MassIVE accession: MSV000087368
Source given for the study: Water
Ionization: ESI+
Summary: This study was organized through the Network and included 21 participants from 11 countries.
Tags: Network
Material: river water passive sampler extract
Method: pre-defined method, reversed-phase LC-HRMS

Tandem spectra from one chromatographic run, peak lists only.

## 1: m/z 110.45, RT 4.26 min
58.0642 100
59.0719 28
65.0374 4
77.0371 10
79.0523 8
106.0625 8

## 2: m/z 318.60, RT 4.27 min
150.0701 35
150.0753 100
150.0787 53
151.0744 7
151.0778 17
151.0847 5
152.0612 7
153.0669 5
159.0891 5
215.0190 7
215.0273 5
220.1148 5
220.1294 5
227.1007 7
239.0609 5
311.1457 10
313.1596 9
316.1203 9

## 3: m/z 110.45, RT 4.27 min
58.0642 100
59.0719 23
65.0385 5
77.0371 7
79.0523 5
79.0548 4
106.0625 8
106.0654 7

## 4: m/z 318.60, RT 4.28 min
115.0362 7
147.0621 7
150.0667 17
150.0753 100
150.0804 64
150.0856 17
151.0726 9
151.0778 20
192.0876 7
205.0910 7
212.1141 7
215.0190 9
215.0252 7
220.1148 7
309.1629 9
313.1273 9
315.0779 9
315.1302 9

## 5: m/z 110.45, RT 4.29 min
58.0642 100
59.0719 24
65.0362 5
77.0346 4
77.0371 5
79.0523 7
106.0611 5
106.0639 4

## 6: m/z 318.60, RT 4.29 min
98.9835 6
136.0589 9
150.0701 44
150.0753 100
150.0856 15
151.0744 11
151.0795 9
152.0595 6
153.0669 7
153.0686 7
164.9174 6
215.0231 7
220.1148 9
311.1110 7
311.1555 7
313.1173 7
313.1596 9
315.1302 7

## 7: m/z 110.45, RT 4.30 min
58.0642 100
59.0719 23
77.0371 7
79.0511 5
79.0536 5
106.0625 4

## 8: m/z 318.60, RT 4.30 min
77.0371 11
140.1352 11
150.0718 75
150.0770 100
151.0795 13
151.0830 13
152.0595 11
198.0972 8
215.0211 11
215.0252 11
215.0314 8
220.1148 13
220.1169 13
220.1210 8
220.1252 13
227.1155 8
314.1491 11
316.1552 13

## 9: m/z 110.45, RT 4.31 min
58.0642 100
59.0720 29
65.0385 6
77.0371 6
79.0511 4
79.0536 5
106.0640 5

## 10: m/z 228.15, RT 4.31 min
55.0535 52
77.0347 79
77.0371 74
79.0523 59
91.0514 86
91.0554 70
93.0663 100
93.0690 92
107.0450 36
111.0424 44
120.0540 38
121.0635 53
126.0079 50
126.0110 39
155.0655 41
155.0708 45
165.0509 65
207.0337 37

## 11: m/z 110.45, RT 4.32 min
58.0642 100
59.0720 24
65.0374 5
77.0359 7
77.0396 5
79.0523 7
106.0611 4
106.0640 6

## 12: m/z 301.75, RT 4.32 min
164.0892 75
164.0946 100
164.1000 26
164.9156 12
164.9192 10
164.9246 10
165.0960 12
190.1005 12
199.0706 22
199.0765 12
227.0944 10
227.1008 10
227.1029 10
227.1071 10
245.1111 10
295.1379 12
296.1299 12
296.1371 13

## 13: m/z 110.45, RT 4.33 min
58.0642 100
59.0719 26
65.0362 4
77.0371 8
79.0536 8
106.0625 10

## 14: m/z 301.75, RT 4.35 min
70.0623 7
111.1134 9
121.0481 7
164.0892 97
164.0928 100
164.9174 7
164.9300 7
165.0923 9
165.0977 12
199.0705 9
199.0725 9
249.0011 9
296.1250 12
296.1323 12
296.1371 12
297.1308 12
299.1378 12
299.1524 12

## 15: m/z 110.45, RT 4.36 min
58.0642 100
59.0719 21
65.0373 5
65.0396 4
77.0371 13
79.0535 14
106.0639 16

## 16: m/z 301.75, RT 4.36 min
70.0635 10
89.0597 7
111.1148 12
164.0909 100
164.9191 12
164.9245 10
165.0886 10
165.0922 7
165.0976 13
199.0744 10
201.0918 10
254.1219 10
259.1436 10
296.1345 14
296.1393 16
297.1282 10
299.1036 12
299.1449 12

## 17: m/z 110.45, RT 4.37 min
58.0642 100
59.0708 23
65.0373 6
77.0371 14
79.0510 10
79.0535 10
91.0406 7
106.0639 18

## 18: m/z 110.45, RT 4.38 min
58.0642 100
59.0720 27
65.0363 5
65.0385 4
77.0371 19
79.0511 12
79.0536 13
91.0407 5
106.0640 18

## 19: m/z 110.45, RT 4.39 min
58.0642 100
59.0709 27
65.0374 7
77.0371 20
79.0523 15
106.0626 17

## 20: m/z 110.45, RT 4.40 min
58.0643 100
59.0720 24
65.0363 6
77.0372 11
79.0524 10
106.0641 15

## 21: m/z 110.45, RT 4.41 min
58.0643 100
59.0709 26
65.0374 6
77.0359 9
77.0384 9
79.0524 10
106.0641 10

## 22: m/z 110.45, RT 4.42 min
58.0643 100
59.0709 24
65.0374 7
77.0384 9
79.0524 9
79.0549 6
106.0640 8

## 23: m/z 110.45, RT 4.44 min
58.0643 100
59.0709 23
65.0374 6
77.0372 8
79.0511 6
79.0536 6
106.0626 5

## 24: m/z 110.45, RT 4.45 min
58.0642 100
59.0720 30
65.0374 6
77.0359 6
79.0511 5
79.0536 5
106.0640 4

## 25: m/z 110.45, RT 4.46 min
58.0642 100
59.0720 24
65.0374 6
77.0371 5

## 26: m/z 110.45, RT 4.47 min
58.0642 100
59.0719 26
65.0362 5
65.0385 4
77.0371 5
79.0523 4

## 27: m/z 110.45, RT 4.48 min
58.0642 100
59.0719 24
65.0373 4
77.0383 4

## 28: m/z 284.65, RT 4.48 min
56.0475 15
74.0576 23
98.0931 13
116.1031 28
116.1062 28
134.0946 15
147.0910 100
147.0978 32
164.9173 15
175.0745 13
201.0441 13
250.9608 14
267.0033 17
279.0927 13
281.1415 28
281.1485 49
281.1580 28
282.2159 14

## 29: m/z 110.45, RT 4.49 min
58.0642 100
59.0719 24
65.0373 7
77.0371 5

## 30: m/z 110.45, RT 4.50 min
58.0642 100
59.0719 21
65.0373 6
77.0371 5

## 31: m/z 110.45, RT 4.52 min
58.0642 100
59.0719 24
65.0374 5

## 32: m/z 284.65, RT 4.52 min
56.0496 13
74.0564 14
74.0588 10
116.1047 12
133.0594 10
133.0627 12
147.0910 100
148.0921 11
148.0972 10
201.0401 11
201.0461 12
250.9608 16
279.0904 12
281.1439 45
281.1509 71
282.1451 12
282.1522 10
282.2206 11

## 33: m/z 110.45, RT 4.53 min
58.0642 100
59.0719 33
65.0374 5
77.0371 5

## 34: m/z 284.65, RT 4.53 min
134.0930 12
147.0927 100
147.0978 18
148.0853 13
148.0938 19
201.0421 14
201.0461 13
201.0541 13
250.9631 15
250.9697 14
267.0010 13
281.1392 31
281.1462 57
281.1509 69
281.1580 57
282.1475 13
282.1569 15
282.2206 16

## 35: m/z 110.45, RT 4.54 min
58.0642 100
59.0719 23
65.0374 4

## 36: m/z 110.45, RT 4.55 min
58.0642 100
59.0719 17

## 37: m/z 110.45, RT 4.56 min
58.0642 100
59.0719 24
65.0362 4

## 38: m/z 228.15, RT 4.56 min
55.0514 44
55.0535 89
77.0358 87
79.0535 63
83.0456 45
83.0481 55
91.0526 100
91.0553 70
93.0689 98
107.0449 53
107.0478 70
111.0423 59
111.0452 64
155.0654 53
155.0688 44
165.0507 49
169.0714 51
188.0946 50

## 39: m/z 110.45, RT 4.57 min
58.0642 100
59.0719 21
65.0362 4
65.0384 4

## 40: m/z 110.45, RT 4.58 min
58.0642 100
59.0719 25
65.0374 5
77.0371 5

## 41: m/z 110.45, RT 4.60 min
58.0642 100
59.0719 22
65.0362 4

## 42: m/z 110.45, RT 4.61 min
58.0642 100
59.0719 26
65.0385 5
77.0371 4

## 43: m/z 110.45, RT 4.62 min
58.0642 100
59.0719 17
65.0373 4
77.0371 7

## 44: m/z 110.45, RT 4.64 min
58.0642 100
59.0708 23
65.0385 5
77.0358 7
91.0513 5

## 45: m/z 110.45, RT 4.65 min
58.0642 100
59.0719 24
65.0362 6
77.0371 6
91.0527 5

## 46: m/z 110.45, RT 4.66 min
58.0642 100
59.0719 26
65.0362 5
77.0371 8
91.0527 4
93.0433 5

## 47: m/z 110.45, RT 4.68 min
58.0642 100
59.0719 28
65.0374 5
77.0383 7

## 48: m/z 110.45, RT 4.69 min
58.0642 100
59.0719 25
65.0374 5
77.0371 6

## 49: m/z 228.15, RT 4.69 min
55.0525 57
58.0632 49
77.0346 62
77.0383 56
79.0511 58
79.0548 41
91.0500 60
91.0527 64
91.0554 50
93.0690 100
107.0479 59
119.0470 41
121.0635 49
155.0690 45
188.0909 54
188.0948 61
216.0908 43
224.1277 49

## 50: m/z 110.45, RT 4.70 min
58.0642 100
59.0719 26
65.0362 5
77.0359 4

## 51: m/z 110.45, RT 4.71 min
58.0642 100
59.0719 22
77.0383 5

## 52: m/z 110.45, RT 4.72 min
58.0642 100
59.0719 25
65.0362 5
77.0371 5

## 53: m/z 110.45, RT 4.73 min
58.0642 100
59.0719 25
65.0362 4

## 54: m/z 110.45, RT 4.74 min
58.0642 100
59.0719 20
65.0374 4

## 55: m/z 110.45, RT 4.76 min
58.0642 100
59.0719 24
65.0374 4
77.0383 5

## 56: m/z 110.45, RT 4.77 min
58.0642 100
59.0719 23
65.0373 5

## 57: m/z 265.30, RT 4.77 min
72.0431 100
72.0467 39
107.0464 62
107.0493 23
112.0401 6
113.0692 26
113.0722 13
124.0707 7
129.0611 21
129.0642 32
132.0977 10
135.0766 14
135.0798 15
135.0831 8
140.0654 13
140.0687 8
257.1204 7
257.1272 7

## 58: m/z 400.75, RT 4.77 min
89.0557 18
89.0597 27
133.0853 16
133.0885 16
164.9173 13
357.1042 13
363.9946 14
363.9999 13
375.1644 12
376.1520 19
377.1546 13
389.1542 13
393.1967 39
393.2023 67
393.2106 100
393.2162 47
394.2050 12
394.2190 14

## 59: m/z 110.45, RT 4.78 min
58.0642 100
59.0719 25
65.0362 5
65.0385 4

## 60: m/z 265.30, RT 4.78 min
72.0431 100
107.0449 34
107.0478 33
108.0480 6
113.0662 21
113.0707 29
127.0468 8
129.0626 20
129.0674 18
132.0977 7
132.1041 7
135.0766 12
135.0798 12
140.0654 14
204.0950 6
257.1272 6
261.1247 7
262.1487 7

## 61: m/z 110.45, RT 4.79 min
58.0642 100
59.0719 28
65.0374 7

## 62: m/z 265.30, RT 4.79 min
56.0475 6
72.0431 100
88.0373 8
107.0436 19
107.0479 27
108.0495 6
113.0663 23
113.0723 14
127.0532 7
129.0627 21
129.0659 23
132.1010 8
135.0766 14
135.0815 10
140.0605 10
140.0638 11
164.0874 6
257.1251 9

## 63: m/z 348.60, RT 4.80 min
212.0303 15
212.0344 15
212.0385 14
213.0168 21
213.0209 23
213.0291 16
256.0637 100
256.0682 81
256.0772 19
257.0621 29
257.0688 21
257.0733 14
326.9567 16
327.0735 27
327.0811 26
329.1433 19
329.1510 15
329.1561 18

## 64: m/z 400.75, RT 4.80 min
89.0598 30
133.0822 14
133.0854 14
327.0811 14
363.9868 12
379.1367 20
381.1540 12
389.1711 10
391.1370 14
393.1218 12
393.1524 20
393.1914 22
393.2109 100
393.2332 14
394.1942 10
394.2053 18
394.2109 25
394.2192 22

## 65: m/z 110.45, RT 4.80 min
58.0642 100
59.0719 28
65.0362 5
65.0385 5
77.0359 4

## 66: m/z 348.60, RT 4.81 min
89.0585 11
177.0770 11
203.0496 9
212.0344 27
212.0385 26
213.0168 23
213.0209 33
256.0615 100
256.0659 100
257.0621 25
257.0688 27
326.9694 11
327.0710 11
327.0786 12
329.1433 12
329.1484 15
329.1561 18
329.1637 11

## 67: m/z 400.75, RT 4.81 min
89.0558 20
89.0611 18
133.0838 22
164.9192 9
177.1125 9
327.0786 11
371.2323 11
381.1594 10
383.1683 14
387.1465 8
389.1350 9
389.1683 9
391.1759 8
393.2081 100
393.2359 9
394.2137 24
395.1367 9
395.2065 8

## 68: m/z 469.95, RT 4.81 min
149.0195 66
367.7945 55
367.7998 64
367.8079 75
368.8047 54
435.1694 47
438.1732 46
441.8010 100
441.8128 76
441.8187 56
442.7989 66
442.8048 54
463.1502 61
463.1562 45
463.1653 49
463.1714 66
463.1834 47
465.1917 63

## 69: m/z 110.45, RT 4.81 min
58.0642 100
59.0719 24
65.0374 5

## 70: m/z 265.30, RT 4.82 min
57.0312 8
72.0431 100
107.0421 10
107.0493 27
113.0663 17
113.0693 20
113.0738 9
127.0484 8
129.0643 18
129.0675 17
135.0750 9
135.0799 12
135.0848 8
140.0654 13
212.1059 9
257.1205 8
258.1052 8
258.1165 8

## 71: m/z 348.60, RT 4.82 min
89.0584 4
177.0770 6
203.0535 7
212.0364 15
213.0208 25
214.0218 4
256.0637 100
257.0688 11
258.0623 5
327.0785 5
329.1483 15

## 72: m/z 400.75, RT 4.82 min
89.0584 27
133.0789 12
133.0821 27
133.0870 25
327.0785 10
371.2214 13
371.2296 17
371.2350 11
379.1667 9
383.1599 10
393.1885 14
393.2108 100
393.2191 52
393.2303 13
394.2108 16
394.2163 17
394.2219 13
397.1848 10

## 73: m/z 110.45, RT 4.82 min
58.0642 100
59.0709 18
65.0374 5

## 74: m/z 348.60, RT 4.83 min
133.0481 4
177.0732 6
177.0770 6
177.0826 5
212.0364 17
213.0188 23
213.0249 23
256.0637 100
257.0688 13
258.0601 4
327.0709 4
329.1509 13
329.1560 14
330.1475 5
